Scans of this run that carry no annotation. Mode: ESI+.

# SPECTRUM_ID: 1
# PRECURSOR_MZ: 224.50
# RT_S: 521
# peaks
205.159: 100% | 149.023: 84%
120.081: 70% | 165.054: 29%
129.066: 27% | 220.180: 27%
177.056: 26% | 159.065: 24%
91.056: 23% | 217.109: 22%
167.096: 21% | 206.163: 19%
77.038: 18% | 145.098: 17%
166.085: 17% | 93.071: 16%
207.168: 16% | 173.082: 16%
177.127: 15% | 111.117: 15%
209.088: 15% | 163.087: 15%
219.177: 14% | 121.094: 14%
203.057: 13% | 69.071: 12%
133.096: 12% | 119.049: 12%
121.065: 12% | 147.119: 12%
201.163: 11% | 119.087: 11%
162.091: 11% | 214.090: 10%
127.111: 10% | 155.071: 10%

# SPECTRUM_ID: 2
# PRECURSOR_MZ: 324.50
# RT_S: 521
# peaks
318.199: 100% | 133.087: 93%
89.060: 77% | 177.114: 47%
318.698: 28% | 221.139: 17%
155.099: 14% | 301.141: 13%
265.168: 12% | 199.128: 11%
316.180: 10% | 73.029: 10%
87.044: 10% | 296.183: 9%
319.198: 9% | 187.097: 9%
315.138: 8% | 309.190: 8%
297.154: 8% | 131.071: 7%
175.100: 7% | 257.091: 7%
321.137: 7% | 124.081: 6%
283.173: 6% | 178.115: 6%
279.168: 6% | 102.068: 6%
311.141: 6% | 263.132: 6%
243.153: 6% | 134.088: 5%
146.095: 5%

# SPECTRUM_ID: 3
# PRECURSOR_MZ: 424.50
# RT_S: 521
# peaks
399.260: 100% | 415.260: 53%
133.086: 49% | 89.061: 44%
413.249: 42% | 400.259: 39%
403.196: 38% | 177.114: 38%
149.028: 34% | 175.100: 34%
185.119: 33% | 419.243: 32%
414.278: 30% | 112.897: 29%
421.231: 28% | 207.035: 28%
407.173: 27% | 341.017: 27%
131.071: 26% | 305.166: 25%
239.148: 25% | 87.045: 24%
405.207: 23% | 295.101: 21%
221.089: 20% | 409.189: 20%
257.108: 20% | 385.163: 19%
147.071: 19% | 406.176: 19%
410.193: 18% | 241.122: 18%
191.091: 17% | 187.135: 16%
296.106: 16% | 297.120: 16%

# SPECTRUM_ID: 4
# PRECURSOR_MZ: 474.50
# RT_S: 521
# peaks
133.086: 100% | 457.267: 74%
341.021: 72% | 445.122: 68%
89.060: 62% | 429.087: 48%
446.121: 40% | 177.113: 40%
465.776: 39% | 453.212: 38%
457.769: 35% | 459.284: 35%
342.026: 28% | 435.253: 28%
461.294: 27% | 147.067: 26%
283.178: 25% | 221.084: 24%
155.071: 24% | 466.283: 24%
207.032: 23% | 239.148: 23%
471.249: 23% | 369.122: 19%
195.125: 18% | 281.055: 18%
431.090: 18% | 464.250: 18%
287.150: 18% | 460.286: 18%
430.098: 18% | 327.205: 17%
443.287: 17% | 295.108: 17%
371.228: 17% | 463.261: 16%

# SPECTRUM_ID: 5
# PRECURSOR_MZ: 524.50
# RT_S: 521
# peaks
281.051: 100% | 133.085: 45%
177.111: 25% | 89.060: 25%
520.327: 24% | 283.046: 24%
516.829: 23% | 415.036: 22%
147.066: 21% | 282.051: 19%
517.330: 18% | 221.086: 18%
299.063: 17% | 511.223: 17%
503.305: 17% | 507.822: 16%
501.286: 16% | 499.256: 16%
327.207: 15% | 518.308: 15%
503.105: 12% | 519.322: 12%
520.141: 12% | 519.143: 11%
199.095: 11% | 195.123: 11%
341.014: 11% | 326.966: 11%
217.112: 11% | 283.178: 11%
512.251: 11% | 175.099: 10%
498.252: 10% | 431.146: 10%
509.811: 10% | 239.154: 10%

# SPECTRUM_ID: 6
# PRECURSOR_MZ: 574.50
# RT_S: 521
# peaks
564.359: 100% | 572.360: 51%
547.325: 42% | 572.863: 35%
560.330: 29% | 565.366: 28%
561.339: 26% | 569.313: 24%
133.084: 23% | 543.297: 20%
177.108: 19% | 567.358: 19%
563.355: 19% | 557.277: 19%
567.025: 17% | 562.353: 17%
550.346: 14% | 556.358: 13%
569.247: 12% | 418.190: 12%
566.226: 12% | 567.695: 12%
565.223: 11% | 566.354: 11%
571.343: 11% | 565.717: 11%
570.316: 11% | 570.353: 10%

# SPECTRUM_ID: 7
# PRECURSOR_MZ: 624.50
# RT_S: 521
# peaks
608.388: 100% | 591.362: 51%
609.392: 45% | 613.345: 28%
133.087: 21% | 592.365: 17%
604.362: 16% | 177.113: 14%
610.394: 13% | 610.182: 13%
587.329: 11% | 614.353: 10%
89.060: 9% | 355.073: 9%
611.191: 7% | 612.183: 6%
605.359: 6% | 606.355: 6%
593.371: 5% | 622.361: 5%
221.139: 4% | 615.364: 4%
356.072: 4% | 602.330: 4%
604.050: 4% | 175.098: 4%
615.283: 4% | 611.383: 4%
618.886: 3% | 221.086: 3%
619.387: 3% | 603.368: 3%

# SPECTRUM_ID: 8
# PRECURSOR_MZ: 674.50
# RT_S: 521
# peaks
652.412: 100% | 653.418: 57%
635.389: 55% | 657.371: 41%
669.313: 26% | 133.087: 21%
654.414: 19% | 636.390: 19%
658.374: 14% | 177.113: 13%
670.311: 10% | 655.289: 8%
89.060: 8% | 659.381: 7%
650.397: 7% | 637.390: 6%
655.761: 6% | 655.413: 6%
666.392: 6% | 221.141: 5%
489.231: 5% | 671.314: 5%
175.099: 4% | 651.386: 4%
309.192: 3% | 265.167: 3%
667.392: 3% | 656.414: 3%
658.908: 3% | 353.219: 2%
666.279: 2%

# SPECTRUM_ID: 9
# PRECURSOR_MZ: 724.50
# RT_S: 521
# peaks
713.339: 100% | 719.411: 65%
714.344: 40% | 720.417: 30%
715.341: 21% | 721.417: 13%
710.434: 9% | 133.087: 8%
714.440: 7% | 722.419: 6%
716.348: 6% | 177.113: 5%
706.397: 5% | 710.782: 5%
675.391: 5% | 711.110: 4%
683.435: 4% | 711.451: 4%
702.413: 4% | 707.403: 4%
701.417: 4% | 704.427: 4%
703.421: 4% | 696.434: 4%
155.072: 4% | 715.119: 4%
709.948: 4% | 705.420: 4%
716.950: 3% | 713.928: 3%
631.352: 3%

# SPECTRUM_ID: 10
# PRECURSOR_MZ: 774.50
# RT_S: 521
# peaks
757.364: 100% | 758.367: 33%
759.369: 18% | 760.376: 6%
761.469: 3% | 767.142: 3%
761.806: 3% | 767.472: 3%
766.807: 2% | 762.143: 2%
752.454: 2% | 751.452: 2%
762.454: 2% | 764.458: 2%

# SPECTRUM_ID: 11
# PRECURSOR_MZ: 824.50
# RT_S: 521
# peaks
801.385: 100% | 804.163: 73%
803.830: 67% | 804.495: 57%
808.500: 57% | 798.825: 49%
804.830: 47% | 816.489: 44%
812.487: 43% | 809.498: 42%
794.498: 42% | 803.403: 38%
798.499: 37% | 806.488: 37%
811.484: 35% | 802.395: 35%
795.004: 34% | 821.508: 34%
807.495: 33% | 808.831: 33%
805.481: 31% | 799.165: 31%
818.474: 31% | 813.481: 30%
795.499: 30% | 814.493: 27%
803.489: 25% | 799.497: 23%
815.503: 23% | 817.491: 23%
807.996: 23%

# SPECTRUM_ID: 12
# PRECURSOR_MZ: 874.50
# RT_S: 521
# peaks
864.412: 100% | 872.539: 60%
865.415: 50% | 863.517: 38%
850.535: 35% | 862.503: 33%
869.506: 32% | 874.497: 30%
872.876: 29% | 850.024: 28%
841.519: 27% | 858.517: 27%
851.022: 26% | 855.521: 25%
841.191: 24% | 863.425: 24%
862.843: 23% | 853.836: 23%
854.506: 23% | 853.501: 22%
861.505: 22% | 871.521: 22%
849.524: 22% | 840.855: 21%
871.871: 21% | 868.843: 21%
856.520: 21% | 870.517: 20%
859.496: 20% | 866.443: 20%
864.037: 20% | 857.529: 20%
864.517: 19% | 872.199: 19%

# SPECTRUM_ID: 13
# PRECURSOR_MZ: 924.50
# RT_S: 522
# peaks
915.228: 100% | 915.563: 93%
914.888: 79% | 907.452: 64%
913.533: 57% | 909.556: 54%
910.545: 53% | 919.568: 53%
906.536: 51% | 915.891: 51%
914.544: 47% | 904.471: 44%
905.532: 41% | 920.075: 40%
918.547: 40% | 910.866: 38%
921.421: 35% | 909.895: 34%
916.534: 32% | 906.062: 32%
920.567: 32% | 912.528: 31%
905.463: 29% | 910.230: 29%
902.379: 29% | 900.542: 29%
917.540: 28% | 922.554: 28%
913.052: 27% | 916.230: 27%
919.064: 27% | 905.187: 25%
901.535: 25% | 911.558: 24%
906.208: 22% | 902.504: 22%

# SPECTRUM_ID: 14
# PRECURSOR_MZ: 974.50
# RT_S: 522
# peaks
951.479: 100% | 952.477: 44%
957.548: 39% | 953.490: 34%
952.571: 28% | 952.240: 27%
958.552: 22% | 959.556: 21%
954.089: 20% | 954.513: 20%
960.574: 20% | 952.917: 19%
951.914: 19% | 951.240: 16%
956.560: 16% | 961.580: 14%
972.555: 14% | 966.573: 14%
971.566: 13% | 950.551: 13%
965.451: 11% | 957.243: 11%
953.579: 10% | 960.080: 10%
960.245: 10% | 955.919: 10%
952.050: 10% | 956.914: 10%
970.573: 10% | 964.557: 10%
965.909: 10% | 963.567: 10%

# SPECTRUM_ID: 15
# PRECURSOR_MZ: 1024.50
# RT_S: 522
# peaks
1015.394: 100% | 1016.401: 59%
1014.594: 57% | 1006.083: 56%
1012.579: 54% | 1001.586: 53%
1018.610: 51% | 1003.588: 47%
1013.562: 47% | 1017.603: 46%
1004.570: 45% | 1005.078: 45%
983.606: 44% | 1005.592: 43%
1007.581: 43% | 988.595: 41%
993.585: 41% | 1013.091: 40%
1002.602: 40% | 1015.605: 39%
1010.595: 39% | 1016.109: 38%
1010.931: 37% | 1022.617: 37%
975.106: 36% | 1022.140: 35%
1021.114: 35% | 1016.599: 33%
989.274: 33% | 1003.258: 32%
1017.128: 32% | 1011.595: 31%
994.102: 31% | 989.932: 31%
1017.397: 30% | 1001.927: 30%

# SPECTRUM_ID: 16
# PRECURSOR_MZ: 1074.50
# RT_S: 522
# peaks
1051.471: 100% | 1050.466: 55%
1052.483: 34% | 1054.625: 30%
1070.606: 24% | 1055.629: 21%
1058.405: 20% | 1059.393: 20%
1061.611: 16% | 1069.629: 15%
1072.461: 15% | 1068.622: 14%
1060.606: 14% | 1056.600: 12%
1053.610: 11% | 1057.629: 11%
1066.624: 11% | 1067.589: 10%
1060.381: 10% | 1071.608: 9%
1069.097: 9% | 1070.105: 8%
1071.793: 8% | 1062.123: 8%
1046.163: 8% | 1072.606: 8%
1053.502: 8% | 1054.317: 7%
1054.135: 7% | 1046.637: 7%
1057.847: 7% | 1043.610: 7%
1036.641: 7% | 1060.424: 7%
1064.153: 7% | 1059.140: 7%

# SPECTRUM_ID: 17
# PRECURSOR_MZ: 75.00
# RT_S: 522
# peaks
59.049: 100% | 69.042: 41%
53.000: 24% | 61.027: 19%
55.050: 13% | 72.081: 9%
60.050: 7% | 70.063: 5%
53.037: 4% | 60.081: 4%
50.014: 4% | 56.049: 3%
51.022: 2% | 72.042: 2%

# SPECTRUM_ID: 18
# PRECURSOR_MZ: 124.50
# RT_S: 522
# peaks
118.085: 100% | 58.064: 54%
73.064: 27% | 59.049: 19%
59.072: 18% | 65.037: 18%
72.080: 17% | 121.028: 15%
70.064: 14% | 91.051: 12%
108.081: 11% | 120.086: 9%
93.059: 9% | 77.037: 9%
55.053: 8% | 74.067: 7%
114.066: 7% | 119.087: 7%
69.069: 6% | 115.058: 6%
117.068: 6% | 103.057: 6%
61.026: 6% | 106.065: 6%
110.061: 6% | 122.094: 6%
71.050: 5% | 67.054: 5%
97.063: 5% | 96.069: 5%
104.107: 5% | 114.087: 5%
109.068: 5% | 66.044: 5%
58.031: 4% | 98.098: 4%

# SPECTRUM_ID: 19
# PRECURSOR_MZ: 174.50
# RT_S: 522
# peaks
149.026: 100% | 162.114: 98%
135.046: 70% | 70.065: 42%
157.097: 37% | 103.041: 33%
115.056: 31% | 162.057: 30%
120.083: 29% | 121.030: 28%
91.055: 26% | 158.098: 26%
59.051: 26% | 163.040: 25%
143.120: 25% | 151.041: 24%
81.071: 23% | 160.102: 23%
105.070: 22% | 73.065: 21%
67.054: 21% | 77.040: 21%
117.069: 21% | 129.068: 21%
95.087: 20% | 107.050: 20%
133.068: 20% | 79.053: 19%
135.112: 19% | 118.087: 18%
93.059: 18% | 125.980: 18%
55.055: 18% | 84.081: 18%
89.061: 18% | 127.063: 18%

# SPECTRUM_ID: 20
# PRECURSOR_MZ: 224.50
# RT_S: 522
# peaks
205.160: 100% | 149.024: 70%
120.080: 66% | 203.056: 32%
220.182: 31% | 217.107: 28%
159.067: 27% | 222.112: 24%
166.087: 23% | 165.058: 23%
219.177: 21% | 177.057: 20%
207.174: 20% | 145.101: 19%
167.099: 18% | 129.065: 15%
192.107: 14% | 133.100: 13%
77.038: 13% | 189.069: 13%
93.068: 13% | 221.087: 12%
206.161: 12% | 162.094: 12%
161.064: 12% | 91.053: 12%
130.038: 11% | 69.070: 11%
147.081: 11% | 131.085: 11%
158.029: 11% | 195.135: 10%
119.089: 10% | 211.121: 10%
149.135: 10% | 117.068: 10%

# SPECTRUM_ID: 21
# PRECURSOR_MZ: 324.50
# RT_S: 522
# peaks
318.198: 100% | 133.086: 97%
89.060: 90% | 177.113: 53%
318.699: 47% | 221.139: 26%
296.184: 16% | 73.028: 16%
199.124: 15% | 187.097: 14%
315.143: 14% | 301.139: 14%
155.098: 14% | 319.198: 13%
87.044: 12% | 131.074: 11%
317.117: 10% | 197.926: 10%
265.164: 10% | 309.181: 9%
316.185: 9% | 243.153: 9%
305.154: 8% | 124.080: 8%
241.137: 7% | 102.070: 7%
297.180: 7% | 175.093: 7%
303.139: 7% | 319.127: 7%
143.073: 6% | 219.115: 6%
283.178: 6% | 134.090: 6%

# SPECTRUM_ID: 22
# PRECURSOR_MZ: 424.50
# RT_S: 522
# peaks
133.088: 100% | 89.059: 92%
421.238: 84% | 415.256: 82%
399.262: 76% | 413.246: 72%
177.114: 53% | 400.261: 53%
405.213: 52% | 207.031: 50%
296.107: 46% | 221.088: 46%
414.256: 46% | 131.073: 45%
147.068: 41% | 409.186: 38%
281.052: 37% | 361.154: 37%
416.252: 35% | 239.087: 34%
185.120: 34% | 149.024: 34%
327.201: 32% | 417.130: 31%
341.022: 31% | 112.896: 29%
307.134: 29% | 397.257: 29%
151.102: 29% | 416.217: 28%
171.137: 28% | 125.059: 28%
295.107: 27% | 87.046: 27%
229.079: 27% | 195.119: 27%

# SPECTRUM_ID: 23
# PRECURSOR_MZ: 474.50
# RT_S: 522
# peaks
133.086: 100% | 457.262: 90%
341.018: 76% | 445.118: 73%
89.059: 65% | 465.775: 61%
429.090: 58% | 177.113: 44%
459.284: 42% | 446.121: 36%
457.760: 32% | 283.177: 31%
147.065: 28% | 221.082: 27%
461.297: 25% | 455.243: 25%
435.248: 24% | 453.212: 23%
195.122: 23% | 458.253: 23%
155.070: 22% | 369.121: 22%
239.148: 22% | 295.103: 21%
454.219: 21% | 371.229: 20%
415.260: 20% | 451.192: 20%
327.200: 20% | 466.279: 19%
430.094: 19% | 243.124: 19%
342.021: 19% | 207.035: 19%
87.044: 18% | 287.148: 18%

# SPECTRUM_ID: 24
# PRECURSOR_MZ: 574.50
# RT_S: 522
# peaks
564.361: 100% | 560.320: 66%
572.365: 56% | 569.314: 47%
547.333: 47% | 133.086: 32%
566.357: 31% | 563.359: 26%
543.297: 25% | 567.360: 25%
572.867: 25% | 565.261: 23%
565.365: 21% | 567.029: 18%
89.057: 18% | 562.354: 16%
570.346: 16% | 563.857: 16%
548.343: 15% | 177.111: 15%
571.267: 14% | 567.288: 14%
86.058: 14% | 558.374: 14%
571.688: 14% | 550.347: 13%
195.117: 13% | 571.358: 13%
177.087: 12% | 567.687: 12%
556.347: 12% | 553.290: 12%
561.317: 12% | 550.851: 12%
551.347: 12%

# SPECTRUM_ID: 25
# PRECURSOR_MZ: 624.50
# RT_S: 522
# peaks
608.386: 100% | 591.362: 41%
609.392: 36% | 613.345: 33%
133.087: 17% | 604.365: 16%
592.363: 16% | 177.113: 14%
610.395: 12% | 610.187: 10%
89.060: 9% | 614.347: 9%
587.325: 9% | 622.367: 8%
355.069: 8% | 611.193: 8%
612.181: 7% | 605.355: 6%
603.370: 5% | 606.336: 5%
615.263: 5% | 604.050: 5%
613.202: 4% | 616.347: 4%
221.139: 4% | 619.388: 4%
604.712: 4% | 593.349: 4%
602.343: 4% | 620.380: 4%

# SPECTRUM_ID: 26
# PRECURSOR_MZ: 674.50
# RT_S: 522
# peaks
652.413: 100% | 653.417: 57%
635.388: 52% | 657.370: 43%
669.315: 23% | 133.087: 22%
636.395: 20% | 654.418: 19%
658.375: 16% | 177.114: 14%
670.315: 10% | 89.060: 9%
659.377: 9% | 655.286: 6%
666.385: 6% | 655.415: 5%
650.392: 5% | 655.781: 5%
671.312: 5% | 637.396: 5%
175.099: 5% | 221.140: 5%
309.195: 3% | 658.912: 3%
134.091: 3% | 660.401: 3%
265.166: 3% | 489.230: 3%
650.738: 3% | 667.414: 3%
418.198: 3% | 591.363: 3%

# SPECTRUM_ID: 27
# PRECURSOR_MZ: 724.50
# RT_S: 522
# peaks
713.340: 100% | 719.409: 52%
714.346: 33% | 720.416: 24%
715.343: 19% | 721.414: 10%
133.087: 8% | 710.441: 6%
716.344: 6% | 714.438: 5%
177.114: 5% | 722.423: 4%
702.415: 4% | 717.375: 4%
705.405: 4% | 701.411: 4%
706.408: 4% | 710.785: 4%
155.071: 4% | 708.414: 3%
675.382: 3% | 707.389: 3%
714.783: 3% | 89.060: 3%
704.428: 3% | 709.431: 3%
713.928: 3% | 715.112: 3%
714.195: 3% | 711.441: 3%
697.429: 2% | 702.919: 2%

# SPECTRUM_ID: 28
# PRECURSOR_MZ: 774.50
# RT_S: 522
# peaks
757.363: 100% | 758.365: 36%
759.367: 18% | 760.365: 6%
767.468: 4% | 761.468: 4%
752.449: 4% | 761.806: 3%
766.803: 3% | 767.141: 3%
764.453: 3% | 762.464: 3%
762.140: 3% | 765.461: 2%
766.468: 2% | 751.464: 2%
739.467: 2%

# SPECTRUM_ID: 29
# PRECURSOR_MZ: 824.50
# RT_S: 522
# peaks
801.380: 100% | 804.161: 93%
804.493: 82% | 808.489: 72%
794.495: 67% | 803.828: 56%
794.996: 52% | 798.489: 52%
813.480: 51% | 804.828: 50%
798.827: 49% | 816.482: 45%
808.826: 43% | 821.499: 42%
803.483: 42% | 795.489: 42%
802.384: 38% | 811.486: 38%
812.472: 37% | 799.495: 37%
807.495: 36% | 805.487: 35%
806.484: 34% | 810.489: 33%
817.472: 33% | 818.481: 32%
809.495: 31% | 793.498: 30%
803.157: 30% | 814.471: 30%
799.161: 29% | 802.479: 28%
803.399: 27% | 805.822: 26%
800.493: 26% | 821.175: 26%

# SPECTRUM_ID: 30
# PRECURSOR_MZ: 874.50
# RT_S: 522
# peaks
864.423: 100% | 872.537: 77%
841.187: 76% | 850.526: 62%
865.426: 59% | 872.873: 59%
864.523: 56% | 863.526: 54%
861.512: 47% | 841.524: 43%
850.032: 43% | 872.025: 40%
856.490: 40% | 863.188: 39%
840.859: 39% | 857.515: 39%
851.046: 34% | 874.510: 33%
849.520: 32% | 858.508: 31%
862.515: 31% | 853.501: 30%
867.527: 30% | 854.847: 30%
871.537: 29% | 868.504: 29%
864.047: 29% | 865.519: 28%
860.505: 27% | 851.532: 27%
854.170: 27% | 840.519: 27%
865.039: 26% | 855.849: 26%

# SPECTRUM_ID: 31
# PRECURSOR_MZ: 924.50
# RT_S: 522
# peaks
915.233: 100% | 915.560: 86%
914.895: 82% | 907.450: 51%
909.556: 48% | 908.453: 43%
905.559: 42% | 915.905: 40%
921.564: 38% | 914.564: 33%
909.900: 33% | 913.077: 32%
900.558: 31% | 922.527: 31%
910.558: 31% | 913.562: 31%
919.563: 30% | 906.558: 30%
916.543: 29% | 919.899: 29%
921.450: 28% | 910.888: 27%
916.256: 26% | 907.525: 26%
922.444: 25% | 912.554: 25%
910.234: 25% | 919.068: 24%
911.544: 22% | 902.372: 21%
914.233: 21% | 920.490: 21%
904.504: 21% | 901.538: 21%
906.051: 20% | 918.558: 20%

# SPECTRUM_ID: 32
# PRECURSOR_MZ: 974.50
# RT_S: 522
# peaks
951.484: 100% | 952.494: 47%
971.380: 42% | 957.539: 33%
952.254: 30% | 961.592: 27%
953.499: 24% | 972.393: 22%
958.560: 22% | 952.582: 20%
964.565: 18% | 959.560: 18%
960.579: 17% | 951.923: 17%
967.581: 16% | 972.563: 15%
952.916: 15% | 956.574: 13%
965.241: 12% | 959.240: 12%
955.556: 12% | 950.565: 12%
953.248: 12% | 952.048: 12%
951.255: 12% | 962.569: 11%
947.571: 11% | 954.556: 11%
967.099: 10% | 968.557: 10%
961.105: 10% | 946.256: 10%
966.899: 10% | 946.917: 10%
966.576: 10% | 960.097: 10%

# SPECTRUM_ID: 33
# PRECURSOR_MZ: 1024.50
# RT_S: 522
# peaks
1015.393: 100% | 1016.401: 79%
1012.562: 52% | 1006.596: 47%
1010.136: 46% | 1010.601: 44%
1016.618: 42% | 1022.597: 41%
1006.078: 37% | 1002.586: 37%
989.602: 36% | 1015.085: 36%
1018.584: 35% | 1017.606: 34%
1021.395: 33% | 1003.257: 33%
1001.565: 32% | 1022.517: 32%
1015.607: 31% | 1008.601: 31%
1017.120: 28% | 1009.609: 28%
1011.533: 28% | 1004.977: 28%
989.269: 27% | 1009.107: 27%
1003.600: 26% | 1007.083: 26%
1000.239: 26% | 1019.598: 25%
1021.575: 25% | 997.941: 24%
1013.570: 23% | 1005.568: 23%
1008.270: 23% | 1002.109: 22%

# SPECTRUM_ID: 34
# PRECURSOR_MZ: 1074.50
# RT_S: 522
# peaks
1051.489: 100% | 1050.465: 64%
1054.640: 33% | 1068.641: 27%
1052.481: 26% | 1059.420: 25%
1071.633: 25% | 1053.486: 24%
1072.466: 21% | 1055.625: 21%
1069.635: 18% | 1056.112: 15%
1064.653: 14% | 1070.119: 14%
1052.597: 13% | 1054.324: 13%
1038.639: 13% | 1063.526: 13%
1061.636: 12% | 1060.619: 12%
1070.627: 12% | 1053.621: 11%
1045.633: 11% | 1066.613: 11%
1057.133: 11% | 1050.614: 11%
1061.110: 11% | 1054.545: 10%
1055.317: 10% | 1030.641: 10%
1059.107: 10% | 1058.391: 10%
1063.639: 9% | 1067.614: 9%
1054.131: 9% | 1040.626: 9%

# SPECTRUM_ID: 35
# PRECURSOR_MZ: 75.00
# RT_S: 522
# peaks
59.049: 100% | 69.046: 32%
53.002: 23% | 61.030: 16%
55.055: 12% | 58.066: 11%
72.080: 8% | 70.065: 8%
70.044: 7% | 53.037: 6%
65.039: 5% | 60.061: 5%
58.028: 5% | 56.049: 3%

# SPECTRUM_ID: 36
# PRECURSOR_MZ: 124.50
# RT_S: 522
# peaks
118.086: 100% | 58.065: 52%
59.049: 28% | 73.064: 26%
59.072: 17% | 122.096: 17%
65.038: 15% | 72.080: 14%
121.028: 13% | 116.067: 11%
91.055: 11% | 93.061: 10%
67.053: 10% | 81.070: 10%
114.090: 10% | 108.079: 9%
70.067: 9% | 121.099: 8%
109.066: 8% | 114.057: 8%
119.089: 8% | 55.054: 7%
109.012: 7% | 79.052: 7%
60.044: 7% | 77.038: 6%
66.044: 6% | 120.081: 6%
106.067: 6% | 84.045: 6%
107.072: 5% | 69.069: 5%
78.035: 5% | 109.102: 5%
83.047: 5% | 104.055: 5%

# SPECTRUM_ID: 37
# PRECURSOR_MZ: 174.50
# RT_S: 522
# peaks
149.025: 100% | 162.114: 71%
157.101: 51% | 130.075: 44%
135.044: 40% | 70.065: 39%
79.055: 36% | 91.056: 36%
134.062: 35% | 170.099: 34%
163.042: 33% | 69.072: 33%
152.057: 31% | 150.028: 31%
131.086: 29% | 120.083: 29%
77.040: 29% | 160.104: 26%
103.048: 25% | 95.087: 25%
151.040: 25% | 135.101: 24%
55.055: 24% | 84.083: 24%
65.039: 23% | 155.099: 23%
81.071: 23% | 150.073: 23%
162.059: 22% | 107.087: 22%
115.055: 21% | 163.126: 21%
121.031: 21% | 172.092: 20%
147.068: 20% | 161.100: 20%

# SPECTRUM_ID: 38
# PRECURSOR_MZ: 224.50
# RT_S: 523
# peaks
205.160: 100% | 149.023: 96%
120.081: 74% | 165.057: 32%
220.182: 31% | 159.067: 31%
121.077: 29% | 93.067: 24%
219.174: 23% | 129.066: 21%
91.052: 21% | 177.058: 20%
145.098: 20% | 222.117: 19%
215.141: 18% | 209.156: 18%
207.173: 17% | 217.107: 17%
107.083: 17% | 69.069: 16%
206.166: 16% | 192.106: 16%
214.095: 16% | 205.023: 16%
177.126: 16% | 111.116: 15%
77.037: 13% | 221.181: 13%
166.089: 13% | 153.129: 13%
130.030: 13% | 155.113: 13%
109.099: 13% | 221.143: 12%
179.109: 12% | 57.068: 12%

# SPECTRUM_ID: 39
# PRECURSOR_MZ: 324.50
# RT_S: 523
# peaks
318.195: 100% | 133.085: 94%
89.059: 83% | 177.110: 58%
318.695: 32% | 221.138: 22%
265.164: 15% | 87.045: 14%
155.098: 13% | 73.028: 13%
319.195: 12% | 301.147: 12%
199.123: 11% | 187.097: 11%
263.138: 10% | 175.100: 10%
317.116: 10% | 239.142: 9%
134.088: 9% | 296.184: 9%
173.094: 9% | 197.926: 9%
307.181: 8% | 199.173: 8%
311.199: 8% | 309.193: 7%
80.054: 7% | 243.153: 7%
127.076: 7% | 315.149: 7%
267.161: 7% | 318.118: 6%
111.113: 6% | 117.081: 6%

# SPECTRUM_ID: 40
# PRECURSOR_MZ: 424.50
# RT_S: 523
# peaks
399.260: 100% | 133.085: 58%
415.254: 55% | 413.244: 52%
89.060: 45% | 409.186: 39%
421.246: 37% | 416.265: 30%
177.113: 30% | 371.226: 25%
414.279: 23% | 412.750: 22%
87.045: 21% | 307.127: 20%
149.023: 20% | 403.202: 19%
401.253: 19% | 413.750: 17%
411.164: 17% | 421.746: 17%
420.214: 16% | 221.082: 16%
247.160: 16% | 285.120: 16%
131.070: 15% | 195.120: 15%
351.196: 15% | 327.194: 15%
418.229: 15% | 283.173: 15%
412.281: 15% | 407.185: 14%
350.223: 14% | 295.109: 14%
151.094: 14% | 281.051: 13%

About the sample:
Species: Homo sapiens
Acquired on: TripleTOF 5600+
Clinical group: NASH with hepatocellular carcinoma
Material: serum
Method: SWATH positive mode
Study: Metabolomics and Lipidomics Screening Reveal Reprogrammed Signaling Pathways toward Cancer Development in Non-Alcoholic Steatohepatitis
